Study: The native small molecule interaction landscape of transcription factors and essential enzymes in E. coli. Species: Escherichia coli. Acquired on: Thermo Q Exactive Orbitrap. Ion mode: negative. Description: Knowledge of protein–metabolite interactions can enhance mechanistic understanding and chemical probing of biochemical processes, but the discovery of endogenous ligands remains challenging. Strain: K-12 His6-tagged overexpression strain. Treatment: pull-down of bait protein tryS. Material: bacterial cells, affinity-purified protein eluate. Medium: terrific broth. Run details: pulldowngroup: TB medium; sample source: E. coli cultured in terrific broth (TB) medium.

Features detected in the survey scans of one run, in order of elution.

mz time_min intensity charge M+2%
307.140 0.94 9.2e4 - -
210.040 0.94 9.1e4 - -
263.113 0.94 9.0e4 - -
140.034 0.94 8.8e4 - -
291.108 0.94 8.8e4 - -
154.013 0.94 8.8e4 - -
105.018 0.94 8.7e4 - -
154.050 0.94 8.6e4 - -
158.045 0.94 8.4e4 - -
242.066 0.94 8.3e4 - -
241.071 0.94 8.2e4 - -
280.974 0.94 8.2e4 - -
151.006 0.94 8.0e4 - -
245.030 0.94 7.5e4 - -
303.108 0.94 7.4e4 - -
271.082 0.94 6.7e4 - -
137.939 0.94 6.0e4 - -
214.071 0.94 5.7e4 - -
124.990 0.94 5.1e4 - -
213.076 0.96 1.2e5 - -
325.150 0.96 1.2e5 - -
199.060 0.96 1.2e5 - -
367.160 0.96 1.1e5 - -
167.034 0.96 1.0e5 - -
226.986 0.96 9.9e4 - -
397.171 0.96 9.8e4 - -
273.098 0.96 9.7e4 - -
361.150 0.96 9.5e4 - -
138.859 0.96 9.0e4 - -
246.073 0.96 8.7e4 - -
338.157 0.96 8.5e4 - -
415.182 0.96 8.4e4 - -
337.150 0.96 8.4e4 - -
140.070 0.96 8.3e4 - -
183.065 0.96 8.1e4 - -
269.078 0.96 7.7e4 - -
412.193 0.96 7.7e4 - -
244.119 0.96 7.6e4 - -
174.051 0.96 7.4e4 - -
247.118 0.96 7.1e4 - -
188.092 0.96 7.0e4 - -
287.113 0.96 6.8e4 - -
160.035 0.96 6.7e4 - -
213.025 0.96 6.6e4 - -
169.013 0.96 6.2e4 - -
239.092 0.96 4.7e4 - -
245.103 0.98 1.3e5 - -
289.129 0.98 1.2e5 - -
243.087 0.98 1.2e5 - -
217.107 0.98 1.1e5 - -
275.113 0.98 1.1e5 - -
241.997 0.98 1.0e5 - -
228.087 0.98 9.1e4 - -
166.050 0.98 8.2e4 - -
196.097 0.98 7.4e4 - -
255.087 0.98 6.8e4 - -
115.919 1.00 1.3e5 - -
261.134 1.00 1.3e5 - -
209.045 1.00 1.0e5 - -
154.086 1.00 1.0e5 - -
257.103 1.00 9.6e4 - -
182.045 1.00 9.1e4 - -
130.943 1.00 9.0e4 - -
134.046 1.00 8.8e4 - -
291.145 1.00 8.3e4 - -
116.933 1.00 8.1e4 - -
229.108 1.00 8.0e4 - -
211.097 1.00 6.6e4 - -
257.139 1.00 6.1e4 - -
165.055 1.01 1.3e5 - -
162.893 1.01 1.2e5 - -
159.102 1.01 1.2e5 - -
317.160 1.01 1.1e5 - -
243.123 1.03 1.3e5 - -
145.086 1.03 1.2e5 - -
147.065 1.03 1.0e5 - -
710.746 1.05 1.3e5 - -
207.138 1.05 1.3e5 - -
435.870 1.07 1.2e5 - -
227.165 1.07 1.2e5 - -
926.681 1.09 1.3e5 - -
108.995 1.09 1.3e5 - -
693.826 1.09 1.2e5 - -
136.982 1.09 1.2e5 - -
196.966 1.09 1.2e5 - -
1222.600 1.11 1.3e5 - -
838.235 1.11 1.3e5 - -
833.744 1.11 1.3e5 - -
734.793 1.11 1.2e5 - -
620.811 1.11 1.2e5 - -
700.273 1.11 1.1e5 - -
840.757 1.13 1.3e5 - -
604.783 1.15 1.3e5 - -
124.982 1.15 1.1e5 - -
253.927 1.17 1.1e5 - -
476.837 1.19 9.4e4 - -
323.882 1.21 1.3e5 - -
165.076 1.21 1.2e5 - -
542.808 1.21 1.0e5 - -
199.954 1.21 9.8e4 - -
221.102 1.21 9.2e4 - -
376.884 1.21 9.2e4 - -
226.931 1.23 9.8e4 - -
169.031 1.23 6.6e4 - -
378.885 1.25 9.5e4 - -
167.037 1.25 7.6e4 - -
313.918 1.25 6.1e4 - -
147.065 1.27 7.8e4 - -
225.007 1.29 5.4e4 - -
152.977 1.29 4.6e4 - -
166.039 1.31 1.3e5 - -
135.065 1.31 1.1e5 - -
356.903 1.31 6.2e4 - -
186.938 1.31 5.9e4 - -
395.849 1.31 4.1e4 - -
330.880 1.33 1.2e5 - -
284.867 1.33 1.0e5 - -
390.831 1.33 6.4e4 - -
203.091 1.33 5.9e4 - -
350.838 1.33 4.5e4 - -
238.928 1.35 6.3e4 - -
456.802 1.35 5.3e4 - -
248.973 1.39 3.8e4 - -
218.895 1.41 3.5e4 - -
116.070 1.43 3.8e4 - -
189.039 1.47 2.9e4 - -
249.149 1.47 2.5e4 - -
147.029 1.49 7.5e4 - -
219.087 1.49 6.1e4 - -
217.071 1.49 5.2e4 - -
185.044 1.49 5.2e4 - -
203.055 1.49 4.0e4 - -
198.076 1.49 3.9e4 - -
275.113 1.49 3.0e4 - -
229.071 1.49 2.8e4 - -
114.935 1.49 2.4e4 - -
277.129 1.53 1.1e5 - -
244.874 1.53 9.7e4 - -
245.102 1.53 5.7e4 - -
289.129 1.53 5.1e4 - -
259.118 1.53 4.9e4 - -
111.007 1.53 4.0e4 - -
243.087 1.53 4.0e4 - -
214.832 1.53 3.7e4 - -
169.848 1.53 3.3e4 - -
118.941 1.53 3.1e4 - -
273.098 1.53 2.7e4 - -
242.066 1.53 2.6e4 - -
158.933 1.53 2.3e4 - -
235.118 1.53 2.3e4 - -
198.040 1.55 6.9e4 - -
200.056 1.55 4.4e4 - -
212.834 1.55 3.3e4 - -
158.081 1.55 3.0e4 - -
287.113 1.55 2.1e4 - -
178.902 1.57 1.3e5 - -
247.082 1.57 4.1e4 - -
168.029 1.57 4.0e4 - -
261.134 1.57 3.8e4 - -
202.071 1.57 2.3e4 - -
206.897 1.57 2.3e4 - -
170.081 1.59 1.3e5 - -
152.034 1.59 5.0e4 - -
126.091 1.59 4.4e4 - -
739.258 1.59 2.5e4 - -
228.123 1.59 2.2e4 - -
215.164 1.59 1.9e4 - -
162.048 1.61 2.1e4 - -
158.089 1.65 2.3e4 - -
299.149 1.65 1.9e4 - -
152.070 1.65 1.7e4 - -
156.920 1.68 6.0e4 - -
190.980 1.68 2.0e4 - -
125.899 1.70 6.3e4 - -
195.138 1.72 1.7e4 - -
341.287 1.72 1.6e4 - -
331.283 1.74 2.5e4 - -
234.932 1.78 1.8e4 - -
131.053 1.82 2.0e4 - -
123.970 1.82 1.4e4 - -
125.899 1.85 3.1e4 - -
209.118 1.85 1.8e4 - -
211.170 1.85 1.5e4 - -
1038.667 1.87 1.4e4 - -
132.065 1.91 1.3e4 - -
281.160 1.93 1.5e4 - -
117.045 1.93 1.4e4 - -
297.134 1.93 1.1e4 - -
174.949 1.95 2.0e4 - -
125.899 1.99 2.2e4 - -
281.878 2.02 3.1e4 - -
306.859 2.02 2.5e4 - -
346.852 2.02 2.5e4 - -
726.747 2.02 1.6e4 - -
216.903 2.02 1.5e4 - -
285.134 2.02 1.4e4 - -
310.877 2.04 6.0e4 - -
408.854 2.04 2.5e4 - -
284.898 2.04 2.0e4 - -
223.118 2.04 1.5e4 - -
